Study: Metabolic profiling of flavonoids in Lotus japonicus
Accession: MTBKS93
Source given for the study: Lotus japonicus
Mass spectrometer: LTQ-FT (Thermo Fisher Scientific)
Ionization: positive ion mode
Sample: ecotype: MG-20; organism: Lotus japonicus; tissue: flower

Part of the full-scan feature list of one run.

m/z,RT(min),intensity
540.6120,13.29,1.7e4
387.2252,13.30,8.5e4
376.0379,13.31,6.2e4
1120.7274,13.31,1.7e4
818.9812,13.32,3.0e4
249.2058,13.34,1.8e4
1125.6360,13.35,3.8e4
1119.7246,13.37,4.6e4
814.9870,13.37,4.2e4
380.0320,13.40,1.9e4
810.3890,13.41,6.2e4
1125.6413,13.41,5.8e4
249.2057,13.42,2.3e4
362.0883,13.43,5.1e4
379.0389,13.46,4.9e4
365.1038,13.46,3.3e4
377.0390,13.47,4.3e4
360.1509,13.50,1.7e4
380.3003,13.51,3.0e4
271.1873,13.52,3.7e4
828.2762,13.57,2.3e4
810.3861,13.60,6.5e4
460.2389,13.60,2.7e4
1232.7893,13.62,6.8e4
380.3005,13.62,6.2e4
778.2970,13.62,2.9e4
474.2180,13.64,2.0e4
382.2070,13.65,3.3e4
249.2058,13.65,1.6e4
384.2226,13.68,2.6e4
1140.6105,13.71,4.5e4
780.3127,13.73,5.8e4
249.2059,13.73,1.9e4
314.0903,13.76,2.1e4
1139.5972,13.79,8.3e4
378.0349,13.79,4.0e4
649.2183,13.79,3.4e4
666.2447,13.79,3.3e4
671.1999,13.79,3.2e4
687.1744,13.79,1.8e4
649.1594,13.82,4.3e4
816.9843,13.82,2.6e4
638.1966,13.82,2.5e4
249.2058,13.84,2.5e4
314.0909,13.85,4.9e4
1125.6402,13.88,5.2e4
432.1862,13.89,6.0e4
610.2669,13.90,4.0e4
830.2919,13.92,1.1e5
376.0379,13.92,4.0e4
249.2059,13.95,2.3e4
524.1971,13.95,1.7e4
828.2762,13.97,7.6e4
1140.6083,13.99,6.0e4
669.1853,14.02,1.9e4
378.0348,14.03,3.5e4
664.2291,14.03,3.2e4
814.9871,14.03,2.2e4
266.2323,14.11,1.6e4
811.9196,14.15,2.0e4
376.0378,14.20,4.1e4
379.0393,14.22,2.4e4
540.9483,14.24,1.8e4
249.2058,14.25,2.0e4
914.2987,14.26,2.8e4
378.0349,14.31,4.0e4
1103.6476,14.32,1.8e4
916.3149,14.34,5.6e4
249.2058,14.36,2.0e4
380.0337,14.37,5.3e4
266.2323,14.39,1.6e4
321.0985,14.40,5.0e4
666.2447,14.40,4.1e4
249.2057,14.40,2.3e4
812.9909,14.41,1.6e4
649.2182,14.42,3.6e4
1140.6041,14.43,4.4e4
379.0359,14.43,2.1e4
376.0378,14.43,3.9e4
671.2007,14.43,2.7e4
321.6000,14.43,1.7e4
1238.7787,14.45,7.1e4
645.2038,14.45,3.9e4
1240.7850,14.45,2.0e4
1139.6113,14.46,9.4e4
540.6144,14.46,2.2e4
321.0986,14.47,1.1e5
320.5943,14.47,1.6e4
249.2058,14.48,2.1e4
643.1868,14.49,4.0e4
1239.7819,14.50,5.3e4
320.5956,14.53,2.1e4
446.1513,14.54,1.8e4
810.3907,14.63,4.7e4
379.0396,14.69,1.8e4
249.2058,14.70,2.9e4
376.0379,14.72,4.1e4
1142.6574,14.74,1.9e4
1140.6538,14.75,9.6e4
540.9481,14.76,1.8e4
249.2057,14.79,2.6e4
664.2291,14.81,3.1e4
377.0425,14.82,4.5e4
669.1843,14.84,1.9e4
271.1895,14.85,9.6e4
249.2058,14.86,2.4e4
250.2083,14.87,2.2e4
378.0349,14.92,4.2e4
284.1008,14.93,3.3e4
321.0986,14.94,4.8e4
376.0378,14.94,4.6e4
270.1545,14.94,2.7e4
505.2487,14.95,1.8e4
527.2307,14.97,2.0e4
447.1591,14.98,2.7e4
270.1545,14.98,2.6e4
378.0349,15.01,4.4e4
249.2058,15.04,2.6e4
275.1085,15.05,8.3e4
379.8811,15.10,5.1e4
644.1954,15.12,2.1e4
663.1541,15.13,6.4e4
378.0349,15.14,4.2e4
320.5956,15.15,6.2e4
446.1513,15.15,4.5e4
320.5930,15.15,2.8e4
284.0986,15.15,2.4e4
871.4428,15.15,1.7e4
213.7317,15.15,1.6e4
663.1722,15.17,2.9e4
1281.3724,15.17,2.6e4
644.1967,15.19,4.6e4
679.1382,15.19,2.2e4
268.1401,15.20,6.7e4
645.2022,15.20,1.9e4
249.2058,15.22,2.7e4
266.2324,15.25,1.7e4
376.0379,15.26,4.7e4
249.2058,15.26,2.5e4
641.1758,15.29,1.1e5
551.8505,15.29,2.1e4
561.8393,15.31,3.2e4
268.1379,15.34,5.4e4
295.1496,15.42,2.6e4
540.6126,15.43,2.7e4
249.2058,15.48,2.6e4
266.2324,15.48,2.0e4
295.1498,15.50,3.3e4
570.3307,15.51,2.3e4
300.1052,15.52,2.0e4
299.0752,15.56,3.4e4
816.9845,15.58,3.4e4
814.9870,15.58,2.7e4
376.0379,15.59,4.6e4
266.2324,15.59,2.0e4
1140.6082,15.60,3.8e4
249.2059,15.64,2.5e4
610.2712,15.67,5.2e4
796.2713,15.69,2.2e4
818.9810,15.69,1.9e4
380.0327,15.70,4.3e4
1140.6148,15.71,4.9e4
249.2058,15.73,2.3e4
300.1052,15.73,1.9e4
249.2058,15.78,2.7e4
295.1498,15.80,5.2e4
300.1051,15.80,2.3e4
296.1529,15.82,3.5e4
378.0349,15.86,4.1e4
379.0375,15.87,4.6e4
348.1302,15.90,2.2e4
249.2058,15.91,2.9e4
378.0348,15.92,3.8e4
295.1499,15.93,4.9e4
365.1051,15.93,1.7e4
377.0432,15.96,2.2e4
266.2324,16.00,1.9e4
609.2678,16.01,1.1e5
249.2059,16.06,2.8e4
610.2731,16.07,4.5e4
1141.6121,16.07,2.4e4
249.2058,16.13,2.6e4
378.0349,16.14,4.1e4
810.3916,16.15,2.9e4
610.2739,16.17,5.5e4
376.0378,16.19,4.0e4
266.2324,16.19,1.9e4
286.0681,16.26,4.0e4
249.2058,16.31,2.8e4
817.3647,16.33,2.0e4
304.6406,16.33,1.7e4
378.0350,16.36,4.4e4
398.6251,16.36,2.5e4
527.6749,16.36,2.0e4
611.2877,16.36,1.7e4
766.2817,16.38,1.7e4
638.2463,16.39,7.8e4
506.2029,16.39,2.9e4
645.7306,16.39,2.6e4
761.2975,16.39,1.9e4
266.1425,16.39,1.9e4
649.7277,16.39,1.9e4
538.1288,16.40,6.1e4
562.8368,16.40,3.8e4
512.2449,16.41,3.6e4
527.1732,16.41,3.4e4
526.6768,16.41,2.9e4
410.1656,16.41,2.5e4
528.1727,16.41,2.5e4
515.1952,16.41,2.4e4
548.1298,16.41,2.2e4
533.1741,16.41,1.7e4
526.1749,16.44,5.9e4
496.2216,16.44,3.5e4
390.6390,16.44,2.7e4
249.2058,16.44,2.3e4
398.6252,16.45,2.5e4
378.0349,16.52,4.5e4
249.2058,16.52,2.9e4
391.2812,16.53,2.8e4
286.1283,16.53,4.5e4
376.0379,16.53,4.5e4
561.8316,16.53,1.7e4
266.2324,16.55,1.6e4
483.2423,16.58,8.6e4
286.0672,16.59,1.1e5
380.0344,16.64,6.2e4
551.3499,16.64,5.0e4
610.2748,16.65,5.8e4
286.0692,16.65,4.7e4
1139.6118,16.68,6.4e4
1102.6567,16.70,3.7e4
266.2324,16.72,2.0e4
570.3280,16.73,2.4e4
249.2056,16.74,2.4e4
1140.6040,16.74,6.4e4
378.0348,16.75,4.4e4
376.0378,16.75,4.2e4
249.2057,16.80,3.2e4
266.2324,16.80,1.9e4
376.0378,16.85,4.5e4
796.2710,16.85,2.0e4
380.0338,16.85,5.5e4
266.2322,16.86,2.1e4
250.2090,16.89,3.1e4
379.0403,16.90,2.0e4
249.2058,16.91,3.0e4
360.1749,16.95,2.7e4
611.2897,16.96,1.6e4
249.2059,16.97,2.7e4
1141.6572,17.00,3.1e4
266.2324,17.02,1.8e4
378.0349,17.06,4.4e4
1139.6042,17.09,6.9e4
609.2595,17.14,1.1e5
609.2686,17.18,9.0e4
305.1422,17.18,1.8e4
249.2058,17.21,2.8e4
380.0301,17.21,6.1e4
266.2324,17.22,1.9e4
1139.6031,17.23,1.1e5
379.8812,17.23,5.2e4
1120.7279,17.24,2.3e4
376.0379,17.25,4.3e4
249.2059,17.27,3.1e4
610.2718,17.29,4.9e4
610.2719,17.39,4.1e4
266.2324,17.44,1.7e4
378.0349,17.49,4.1e4
249.2058,17.49,3.0e4
207.1574,17.50,8.6e4
810.3885,17.53,4.3e4
1139.6026,17.57,7.9e4
250.2105,17.57,3.0e4
266.2324,17.60,2.0e4
376.0379,17.63,4.4e4
378.0349,17.63,4.3e4
816.9844,17.63,2.9e4
611.2898,17.65,2.2e4
570.3372,17.67,3.2e4
1140.6070,17.73,4.4e4
266.2324,17.75,2.1e4
271.1878,17.78,1.1e5
1139.6126,17.78,6.4e4
1118.7212,17.78,8.0e4
818.9812,17.78,1.9e4
300.0851,17.81,4.1e4
1119.7247,17.82,5.4e4
814.9872,17.82,2.8e4
266.2323,17.82,1.9e4
609.2680,17.83,1.2e5
379.0384,17.83,1.8e4
377.0433,17.87,3.4e4
545.2314,17.88,7.9e4
249.2059,17.88,2.8e4
561.8317,17.88,1.8e4
279.1549,17.89,9.0e4
542.2229,17.89,3.1e4
300.0842,17.92,1.7e4
611.2845,17.93,1.8e4
376.0379,17.94,5.0e4
378.0350,17.96,4.4e4
266.2324,17.96,1.6e4
377.0419,17.97,4.0e4
1140.6134,18.00,4.1e4
1125.6401,18.01,7.8e4
249.2058,18.02,2.4e4
266.2323,18.02,1.8e4
599.1580,18.05,5.0e4
327.0483,18.06,4.8e4
377.0396,18.06,3.5e4
611.2849,18.06,2.9e4
427.2074,18.10,7.3e4
454.1707,18.10,4.7e4
379.0415,18.11,4.5e4
413.1902,18.11,2.1e4
207.1126,18.11,3.1e4
331.1652,18.11,2.1e4
372.2386,18.14,6.2e4
552.1426,18.14,2.5e4
212.5959,18.14,4.8e4
1267.7773,18.14,3.2e4
415.2883,18.14,2.6e4
541.2003,18.16,7.2e4
282.0946,18.16,5.0e4
491.1786,18.16,4.7e4
298.0685,18.16,2.7e4
538.1915,18.16,2.4e4
414.2849,18.18,1.1e5
367.1503,18.18,1.6e4
342.1158,18.19,2.7e4
207.1127,18.19,2.0e4
358.0897,18.21,2.5e4
485.2128,18.22,8.2e4
1266.7737,18.24,4.6e4
327.0493,18.25,3.2e4
342.1157,18.25,2.6e4
508.2023,18.27,3.2e4
342.1157,18.32,2.5e4
358.0897,18.33,2.6e4
610.2754,18.36,5.4e4
298.0678,18.37,3.0e4
343.1176,18.39,5.0e4
372.2379,18.47,1.9e4
379.0397,18.51,4.0e4
1142.6588,18.51,1.7e4
376.0379,18.55,4.6e4
266.2321,18.55,1.6e4
444.1474,18.57,5.1e4
460.1208,18.58,4.7e4
378.0348,18.60,4.4e4
249.2058,18.60,2.3e4
749.2969,18.61,3.4e4
814.9872,18.61,2.1e4
427.2073,18.63,5.7e4
439.1920,18.63,5.7e4
279.1546,18.63,2.1e4
284.1101,18.63,2.0e4
266.2324,18.63,1.6e4
377.0420,18.64,3.5e4
445.1530,18.64,2.7e4
378.0348,18.65,4.5e4
816.9843,18.65,2.3e4
609.2650,18.65,9.6e4
589.2601,18.68,4.4e4
279.1548,18.68,3.1e4
1119.7250,18.69,5.3e4
249.2058,18.71,2.7e4
284.1103,18.72,2.1e4
378.0349,18.74,4.7e4
543.2157,18.74,2.6e4
379.0367,18.75,3.2e4
610.2718,18.76,8.5e4
1109.6677,18.81,2.2e4
521.2338,18.83,2.2e4
380.0304,18.84,3.4e4
420.6217,18.85,1.6e4
579.6977,18.86,2.1e4
539.1948,18.86,3.1e4
675.2265,18.86,1.7e4
420.1433,18.86,1.6e4
611.2866,18.87,2.5e4
426.1950,18.88,2.9e4
552.1725,18.88,2.4e4
1101.4397,18.89,1.0e5
1126.6865,18.89,5.1e4
376.0379,18.89,5.1e4
249.2059,18.89,3.0e4
270.6001,18.89,2.1e4
1125.6512,18.90,7.1e4
538.6935,18.91,1.1e5
546.6797,18.91,7.5e4
557.1741,18.91,4.3e4
797.2966,18.91,2.6e4
537.2481,18.91,2.6e4
441.2078,18.91,1.7e4
660.7475,18.92,2.6e4
550.1750,18.92,6.3e4
536.2448,18.94,1.1e5
668.2463,18.94,9.8e4
